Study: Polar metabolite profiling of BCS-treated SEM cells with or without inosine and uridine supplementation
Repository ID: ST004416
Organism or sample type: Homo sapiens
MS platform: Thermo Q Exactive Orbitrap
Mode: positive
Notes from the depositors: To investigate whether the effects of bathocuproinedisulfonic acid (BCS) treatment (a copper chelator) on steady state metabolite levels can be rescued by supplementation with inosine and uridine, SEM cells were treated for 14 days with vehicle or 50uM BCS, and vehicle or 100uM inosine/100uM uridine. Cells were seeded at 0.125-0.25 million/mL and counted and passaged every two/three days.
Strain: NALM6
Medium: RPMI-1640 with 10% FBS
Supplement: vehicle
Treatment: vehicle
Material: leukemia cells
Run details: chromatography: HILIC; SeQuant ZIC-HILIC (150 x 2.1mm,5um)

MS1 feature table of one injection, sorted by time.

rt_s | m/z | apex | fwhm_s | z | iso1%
189 | 757.472 | 2.0e5 | 7 | - | -
189 | 783.475 | 2.0e5 | 16 | - | -
189 | 450.973 | 1.9e5 | 16 | - | -
189 | 246.114 | 1.9e5 | 37 | - | -
189 | 222.122 | 1.8e5 | 33 | - | -
189 | 557.011 | 1.7e5 | 11 | - | -
189 | 342.190 | 1.6e5 | 9 | - | -
189 | 818.603 | 1.6e5 | 13 | - | -
189 | 629.886 | 1.5e5 | 10 | - | -
190 | 841.947 | 8.4e5 | 46 | - | -
190 | 245.095 | 3.5e5 | 33 | - | -
190 | 354.120 | 2.7e5 | 22 | - | -
190 | 184.097 | 2.7e5 | 34 | - | -
190 | 527.996 | 2.7e5 | 7 | - | -
190 | 146.117 | 2.2e5 | 8 | - | -
190 | 732.584 | 1.4e5 | 23 | - | -
190 | 447.941 | 1.4e5 | 25 | - | -
190 | 216.159 | 1.2e5 | 18 | - | -
191 | 761.463 | 2.6e5 | 25 | - | -
191 | 343.187 | 2.1e5 | 20 | - | -
191 | 465.787 | 2.1e5 | 8 | - | -
191 | 422.337 | 1.9e5 | 29 | - | -
191 | 651.899 | 1.9e5 | 10 | - | -
191 | 912.535 | 1.8e5 | 13 | - | -
191 | 827.000 | 1.7e5 | 11 | - | -
191 | 869.512 | 1.5e5 | 6 | - | -
192 | 563.345 | 2.3e5 | 14 | - | -
192 | 673.911 | 2.1e5 | 7 | - | -
192 | 805.489 | 1.6e5 | 7 | - | -
193 | 585.360 | 2.7e5 | 25 | - | -
193 | 695.925 | 2.0e5 | 10 | - | -
193 | 225.196 | 1.7e5 | 9 | - | -
193 | 522.356 | 1.4e5 | 16 | - | -
193 | 197.128 | 1.4e5 | 14 | - | -
193 | 681.482 | 1.4e5 | 25 | - | -
195 | 421.760 | 2.6e5 | 15 | - | -
195 | 609.387 | 2.4e5 | 34 | - | -
195 | 377.734 | 2.2e5 | 15 | - | -
195 | 261.130 | 1.9e5 | 37 | - | -
195 | 370.279 | 1.8e5 | 16 | - | -
195 | 542.336 | 1.4e5 | 21 | - | -
195 | 520.509 | 1.4e5 | 15 | - | -
196 | 202.107 | 5.5e5 | 48 | - | -
196 | 355.220 | 3.2e5 | 8 | - | -
196 | 399.748 | 2.9e5 | 17 | - | -
196 | 496.303 | 2.1e5 | 16 | - | -
196 | 213.098 | 1.7e5 | 37 | - | -
196 | 203.175 | 1.7e5 | 13 | - | -
196 | 570.458 | 1.6e5 | 9 | - | -
196 | 187.126 | 1.4e5 | 14 | - | -
196 | 258.170 | 1.4e5 | 30 | - | -
196 | 433.284 | 1.3e5 | 14 | - | -
196 | 133.086 | 1.3e5 | 8 | - | -
197 | 71.939 | 3.6e5 | 17 | - | -
197 | 150.055 | 2.6e5 | 15 | - | -
197 | 473.278 | 1.8e5 | 10 | - | -
197 | 702.539 | 1.5e5 | 40 | - | -
197 | 793.555 | 1.4e5 | 37 | - | -
197 | 368.264 | 1.3e5 | 13 | - | -
197 | 367.268 | 1.1e5 | 5 | - | -
198 | 152.071 | 4.4e5 | 16 | - | -
198 | 446.221 | 1.9e5 | 15 | - | -
198 | 322.295 | 1.7e5 | 10 | - | -
198 | 257.077 | 1.4e5 | 7 | - | -
199 | 180.175 | 1.8e5 | 18 | - | -
199 | 720.468 | 1.8e5 | 20 | - | -
199 | 190.107 | 1.4e5 | 15 | - | -
199 | 527.995 | 1.3e5 | 7 | - | -
200 | 215.139 | 1.9e5 | 33 | - | -
200 | 477.309 | 1.9e5 | 14 | - | -
200 | 833.588 | 1.5e5 | 17 | - | -
200 | 144.065 | 1.5e5 | 24 | - | -
201 | 213.168 | 1.5e5 | 6 | - | -
201 | 175.148 | 1.3e5 | 21 | - | -
201 | 830.905 | 1.1e5 | 8 | - | -
203 | 576.411 | 2.8e5 | 86 | - | -
203 | 247.088 | 1.3e5 | 8 | - | -
203 | 384.222 | 1.2e5 | 10 | - | -
203 | 90.547 | 1.2e5 | 11 | - | -
204 | 87.623 | 2.1e5 | 32 | - | -
204 | 128.070 | 1.5e5 | 41 | - | -
204 | 230.247 | 1.4e5 | 8 | - | -
204 | 146.117 | 1.4e5 | 8 | - | -
204 | 90.218 | 9.2e4 | 11 | - | -
204 | 84.396 | 8.4e4 | 8 | - | -
205 | 168.065 | 4.9e5 | 22 | - | -
205 | 131.034 | 4.8e5 | 13 | - | -
205 | 98.071 | 3.4e5 | 15 | - | -
205 | 843.944 | 2.6e5 | 43 | - | -
205 | 159.113 | 1.3e5 | 18 | - | -
206 | 446.003 | 3.8e5 | 31 | - | -
206 | 243.099 | 1.5e5 | 11 | - | -
206 | 174.076 | 1.4e5 | 8 | - | -
206 | 252.034 | 1.3e5 | 6 | - | -
206 | 294.115 | 1.2e5 | 23 | - | -
206 | 90.055 | 1.1e5 | 6 | - | -
206 | 403.119 | 1.0e5 | 21 | - | -
207 | 235.007 | 4.7e5 | 11 | - | -
207 | 186.076 | 3.8e5 | 23 | - | -
207 | 113.071 | 3.2e5 | 14 | - | -
207 | 72.050 | 1.5e5 | 48 | - | -
208 | 491.983 | 5.3e5 | 144 | 1 | 30
208 | 198.087 | 3.3e5 | 40 | - | -
208 | 112.087 | 3.1e5 | 7 | - | -
208 | 101.071 | 3.0e5 | 10 | - | -
208 | 140.082 | 2.0e5 | 8 | - | -
208 | 164.055 | 1.8e5 | 14 | - | -
208 | 234.011 | 1.6e5 | 8 | - | -
208 | 690.541 | 1.2e5 | 30 | - | -
208 | 353.324 | 9.2e4 | 8 | - | -
210 | 414.223 | 2.8e5 | 13 | - | -
210 | 336.023 | 2.4e5 | 28 | - | -
210 | 445.720 | 2.0e5 | 15 | - | -
210 | 84.284 | 1.5e5 | 14 | - | -
210 | 214.091 | 1.4e5 | 9 | - | -
210 | 284.331 | 1.3e5 | 10 | - | -
210 | 570.458 | 1.2e5 | 5 | - | -
210 | 780.550 | 1.1e5 | 22 | - | -
210 | 703.543 | 9.0e4 | 11 | - | -
211 | 218.139 | 4.4e5 | 17 | - | -
211 | 332.330 | 2.7e5 | 53 | - | -
211 | 127.086 | 2.1e5 | 20 | - | -
211 | 869.942 | 1.5e5 | 51 | - | -
211 | 138.091 | 1.2e5 | 13 | - | -
212 | 304.299 | 4.2e5 | 32 | - | -
212 | 294.154 | 3.3e5 | 82 | - | -
212 | 229.154 | 2.2e5 | 29 | - | -
212 | 904.589 | 2.0e5 | 14 | - | -
212 | 156.065 | 1.8e5 | 18 | - | -
212 | 752.515 | 1.5e5 | 10 | - | -
212 | 276.144 | 1.5e5 | 84 | - | -
212 | 228.232 | 1.2e5 | 8 | - | -
212 | 720.551 | 1.2e5 | 20 | - | -
212 | 174.112 | 1.1e5 | 16 | - | -
213 | 241.154 | 4.5e5 | 24 | - | -
213 | 90.108 | 2.0e5 | 21 | - | -
213 | 271.092 | 1.6e5 | 17 | - | -
213 | 371.315 | 1.5e5 | 26 | - | -
213 | 794.567 | 1.2e5 | 14 | - | -
213 | 798.598 | 1.0e5 | 8 | - | -
213 | 204.087 | 9.9e4 | 18 | - | -
214 | 446.028 | 1.3e5 | 6 | - | -
214 | 192.159 | 1.3e5 | 11 | - | -
214 | 125.000 | 1.2e5 | 10 | - | -
214 | 868.509 | 1.0e5 | 13 | - | -
215 | 172.060 | 2.0e5 | 28 | - | -
215 | 413.951 | 1.7e5 | 18 | - | -
215 | 446.227 | 1.6e5 | 20 | - | -
215 | 851.541 | 1.5e5 | 16 | - | -
215 | 305.303 | 1.0e5 | 14 | - | -
216 | 844.435 | 3.6e5 | 75 | 1 | 61
216 | 71.939 | 3.1e5 | 43 | - | -
216 | 216.159 | 1.4e5 | 11 | - | -
216 | 90.547 | 1.2e5 | 10 | - | -
216 | 154.050 | 9.2e4 | 8 | - | -
218 | 337.031 | 4.6e5 | 7 | - | -
218 | 73.076 | 3.7e5 | 5 | - | -
218 | 140.081 | 3.4e5 | 5 | - | -
218 | 168.011 | 3.3e5 | 10 | - | -
218 | 281.099 | 1.7e5 | 22 | - | -
218 | 125.071 | 1.5e5 | 15 | - | -
218 | 605.549 | 1.2e5 | 24 | - | -
218 | 436.933 | 1.1e5 | 21 | - | -
218 | 830.906 | 1.1e5 | 10 | - | -
218 | 74.060 | 1.1e5 | 10 | - | -
218 | 174.076 | 1.0e5 | 10 | - | -
218 | 196.126 | 1.0e5 | 14 | - | -
219 | 481.048 | 6.2e5 | 13 | - | -
219 | 241.027 | 1.8e5 | 18 | - | -
219 | 152.034 | 1.3e5 | 29 | - | -
219 | 362.156 | 1.0e5 | 6 | - | -
219 | 777.558 | 9.1e4 | 9 | - | -
219 | 267.083 | 8.3e4 | 9 | - | -
220 | 84.620 | 2.4e5 | 20 | - | -
220 | 81.394 | 2.2e5 | 18 | - | -
220 | 314.146 | 1.1e5 | 18 | - | -
220 | 716.524 | 1.0e5 | 21 | - | -
220 | 213.123 | 9.5e4 | 14 | - | -
220 | 86.060 | 8.0e4 | 8 | - | -
220 | 147.080 | 8.0e4 | 7 | - | -
221 | 150.112 | 5.2e5 | 25 | - | -
221 | 90.108 | 2.1e5 | 10 | - | -
221 | 162.076 | 2.1e5 | 32 | - | -
221 | 280.162 | 1.0e5 | 40 | - | -
221 | 816.643 | 8.9e4 | 16 | - | -
222 | 650.467 | 2.4e5 | 10 | - | -
222 | 239.175 | 1.5e5 | 18 | - | -
222 | 136.039 | 1.4e5 | 43 | - | -
222 | 493.980 | 1.1e5 | 10 | - | -
222 | 838.557 | 9.7e4 | 7 | - | -
223 | 139.050 | 1.4e5 | 36 | - | -
223 | 137.059 | 1.3e5 | 16 | - | -
223 | 147.092 | 1.0e5 | 37 | - | -
223 | 84.284 | 1.0e5 | 15 | - | -
224 | 138.055 | 1.0e5 | 44 | - | -
224 | 213.160 | 9.7e4 | 5 | - | -
224 | 90.547 | 9.4e4 | 6 | - | -
226 | 143.081 | 3.6e5 | 21 | - | -
226 | 572.085 | 1.9e5 | 25 | - | -
226 | 271.093 | 1.4e5 | 18 | - | -
